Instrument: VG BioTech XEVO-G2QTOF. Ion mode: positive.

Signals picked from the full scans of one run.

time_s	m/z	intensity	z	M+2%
246	423.284	1.1e3	-	-
246	253.143	1.1e3	1	-
246	603.372	8.9e2	-	-
246	603.352	1.8e3	-	-
246	173.133	9.3e2	-	-
246	339.106	6.9e2	-	-
246	377.314	6.6e2	1	-
247	405.279	8.3e2	-	-
247	372.208	7.8e2	-	-
247	597.159	5.9e2	-	-
247	345.241	7.4e2	-	-
247	423.297	6.0e2	-	-
247	182.190	1.2e3	-	-
247	225.150	7.4e2	-	-
247	754.354	6.9e2	-	-
247	934.276	7.0e2	-	-
247	611.162	9.1e2	-	-
247	755.330	6.6e2	-	-
247	933.241	6.0e2	-	-
248	288.055	1.4e3	-	-
248	714.272	7.0e2	-	-
248	423.290	6.4e2	-	-
248	314.133	8.6e2	-	-
248	319.190	8.4e2	-	-
248	754.343	9.1e2	-	-
248	301.183	6.9e2	-	-
248	133.101	1.5e3	-	-
248	210.156	6.5e2	-	-
248	476.197	8.5e2	-	-
248	590.275	9.7e2	-	-
249	169.085	8.2e2	-	-
249	933.271	6.5e2	-	-
249	314.138	1.9e3	-	-
249	611.158	7.1e2	-	-
249	626.291	1.0e3	-	-
249	422.199	1.0e3	-	-
249	476.189	1.2e3	-	-
249	193.158	8.3e2	-	-
249	626.281	1.1e3	-	-
249	590.276	9.8e2	-	-
